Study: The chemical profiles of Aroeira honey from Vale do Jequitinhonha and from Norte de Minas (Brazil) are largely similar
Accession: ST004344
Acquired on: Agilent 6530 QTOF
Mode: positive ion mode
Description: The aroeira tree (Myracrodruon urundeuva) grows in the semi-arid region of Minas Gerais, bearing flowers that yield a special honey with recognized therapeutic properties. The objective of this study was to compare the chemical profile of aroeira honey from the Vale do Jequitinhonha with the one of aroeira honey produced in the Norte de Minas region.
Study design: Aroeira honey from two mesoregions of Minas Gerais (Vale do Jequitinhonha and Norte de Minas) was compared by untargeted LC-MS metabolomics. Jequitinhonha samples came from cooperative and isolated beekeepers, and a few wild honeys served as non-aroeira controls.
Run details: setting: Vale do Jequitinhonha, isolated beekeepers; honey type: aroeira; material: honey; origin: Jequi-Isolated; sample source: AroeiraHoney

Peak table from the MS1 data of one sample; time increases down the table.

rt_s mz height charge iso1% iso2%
164 589.129 2.2e3 - - -
164 240.942 2.1e3 - - -
164 291.119 2.0e3 - - -
164 707.222 1.6e3 - - -
164 283.039 1.2e3 - - -
164 739.163 1.2e3 - - -
164 201.048 1.2e3 - - -
164 386.097 1.0e3 - - -
164 112.954 9.7e2 - - -
164 332.144 9.0e2 - - -
165 307.012 2.4e3 - - -
165 374.166 1.8e3 - - -
165 291.040 1.8e3 - - -
165 295.012 1.7e3 - - -
165 241.028 1.7e3 - - -
165 585.115 1.6e3 - - -
165 244.942 1.5e3 - - -
165 435.016 1.4e3 - - -
165 175.019 1.3e3 - - -
165 183.051 1.1e3 - - -
165 186.077 1.1e3 - - -
165 885.241 1.0e3 - - -
165 453.030 9.2e2 - - -
165 422.166 2.5e3 - - -
165 123.045 1.3e3 - - -
165 284.997 1.2e3 - - -
165 577.108 9.7e2 - - -
165 436.061 9.2e2 - - -
165 102.998 8.9e2 - - -
165 313.050 8.8e2 - - -
166 234.989 2.5e3 - - -
166 321.049 2.5e3 - - -
166 279.039 1.8e3 - - -
166 337.110 1.5e3 - - -
166 176.968 1.4e3 - - -
166 271.078 1.3e3 - - -
166 273.029 1.3e3 - - -
166 231.020 1.3e3 - - -
166 110.012 1.3e3 - - -
166 144.023 1.1e3 - - -
166 397.092 9.8e2 - - -
166 601.099 9.6e2 - - -
166 337.160 8.7e2 - - -
166 206.975 8.7e2 - - -
166 213.006 8.7e2 - - -
166 124.991 2.4e3 - - -
166 307.061 2.1e3 - - -
166 171.024 1.4e3 - - -
166 271.045 1.2e3 - - -
166 101.008 1.2e3 - - -
166 257.054 1.1e3 - - -
166 127.073 1.0e3 - - -
167 152.985 2.3e3 - - -
167 167.024 1.7e3 - - -
167 310.138 1.2e3 - - -
167 325.072 1.1e3 - - -
167 133.050 1.0e3 - - -
167 231.016 9.9e2 - - -
167 415.052 9.5e2 - - -
167 204.976 9.4e2 - - -
167 287.122 9.1e2 - - -
167 188.973 9.1e2 - - -
167 241.075 8.6e2 - - -
167 199.017 1.7e3 - - -
167 289.096 1.3e3 - - -
167 230.103 1.3e3 - - -
167 156.075 9.2e2 - - -
167 627.122 9.0e2 - - -
168 112.051 2.8e3 - - -
168 296.075 2.5e3 - - -
168 161.026 2.0e3 - - -
168 417.049 1.8e3 - - -
168 286.093 1.7e3 - - -
168 279.043 1.5e3 - - -
168 319.142 1.2e3 - - -
168 300.110 2.0e3 - - -
168 128.987 1.7e3 - - -
168 252.956 1.7e3 - - -
168 342.136 1.5e3 - - -
168 307.101 9.9e2 - - -
168 113.941 9.7e2 - - -
168 577.152 9.1e2 - - -
168 411.090 9.0e2 - - -
168 131.016 8.6e2 - - -
168 192.045 8.3e2 - - -
169 377.103 1.4e3 - - -
169 295.062 1.4e3 - - -
169 309.051 1.3e3 - - -
169 129.053 1.1e3 - - -
169 156.020 9.4e2 - - -
169 157.048 8.5e2 - - -
169 300.975 8.4e2 - - -
170 206.044 3.0e3 - - -
170 215.050 2.6e3 - - -
170 139.038 2.5e3 - - -
170 465.066 1.8e3 - - -
170 125.021 1.8e3 - - -
170 415.102 1.4e3 - - -
170 382.144 1.2e3 - - -
170 393.102 1.2e3 - - -
170 129.011 1.1e3 - - -
170 599.111 1.1e3 - - -
170 399.079 1.1e3 - - -
170 112.994 8.9e2 - - -
170 110.048 2.9e3 - - -
170 319.100 2.0e3 - - -
170 305.077 1.8e3 - - -
170 368.114 1.2e3 - - -
170 190.107 1.2e3 - - -
170 238.116 1.2e3 - - -
170 254.994 1.1e3 - - -
171 321.051 1.8e3 - - -
171 300.115 1.7e3 - - -
171 205.064 1.7e3 - - -
171 174.041 9.6e2 - - -
171 468.172 9.0e2 - - -
171 156.078 8.6e2 - - -
171 124.039 2.3e3 - - -
171 264.997 1.7e3 - - -
171 275.071 1.7e3 - - -
171 390.137 1.4e3 - - -
171 149.059 1.4e3 - - -
171 460.155 1.1e3 - - -
171 236.147 8.9e2 - - -
171 271.040 8.7e2 - - -
171 111.978 8.2e2 - - -
172 332.967 1.8e3 - - -
172 203.104 1.5e3 - - -
172 408.110 1.5e3 - - -
172 280.092 1.4e3 - - -
172 141.008 1.3e3 - - -
172 293.067 1.2e3 - - -
172 265.051 9.2e2 - - -
172 497.057 2.7e3 - - -
172 302.085 1.1e3 - - -
172 111.007 9.7e2 - - -
172 186.076 9.0e2 - - -
173 508.165 2.1e3 - - -
173 541.173 1.6e3 - - -
173 289.094 1.5e3 - - -
173 196.952 1.1e3 - - -
173 109.102 1.0e3 - - -
173 423.070 8.8e2 - - -
173 219.018 2.5e3 - - -
173 126.971 1.9e3 - - -
173 597.110 1.8e3 - - -
173 254.997 1.5e3 - - -
173 185.004 1.3e3 - - -
173 207.028 1.3e3 - - -
173 102.997 1.0e3 - - -
173 319.060 9.5e2 - - -
173 142.993 8.8e2 - - -
173 411.093 8.7e2 - - -
173 481.076 8.5e2 - - -
174 108.045 2.7e3 - - -
174 451.031 2.1e3 - - -
174 142.087 1.4e3 - - -
174 180.977 1.2e3 - - -
174 273.027 9.2e2 - - -
174 437.057 2.2e3 - - -
174 145.008 1.9e3 - - -
174 188.092 1.4e3 - - -
174 399.083 1.0e3 - - -
174 277.089 8.8e2 - - -
175 130.992 2.4e3 - - -
175 120.055 2.3e3 - - -
175 245.061 2.1e3 - - -
175 272.963 1.5e3 - - -
175 244.943 1.5e3 - - -
175 437.125 1.2e3 - - -
175 234.099 1.1e3 - - -
175 409.127 9.6e2 - - -
175 348.099 1.6e3 - - -
175 136.075 1.2e3 - - -
175 212.057 1.0e3 - - -
175 171.025 8.9e2 - - -
176 141.004 1.3e3 - - -
176 167.028 1.3e3 - - -
176 212.926 1.3e3 - - -
176 409.132 1.1e3 - - -
176 182.965 1.0e3 - - -
176 304.101 8.7e2 - - -
176 183.026 8.5e2 - - -
176 160.095 8.3e2 - - -
176 218.980 8.2e2 - - -
176 273.110 1.6e3 - - -
176 272.565 1.5e3 - - -
176 244.119 1.4e3 - - -
176 301.015 1.3e3 - - -
176 143.083 1.3e3 - - -
176 459.124 1.2e3 - - -
176 112.998 1.2e3 - - -
176 295.009 9.5e2 - - -
176 423.110 9.0e2 - - -
176 311.142 8.5e2 - - -
177 259.085 1.2e3 - - -
177 305.135 1.1e3 - - -
177 272.966 1.8e3 - - -
177 276.999 1.4e3 - - -
177 382.150 1.2e3 - - -
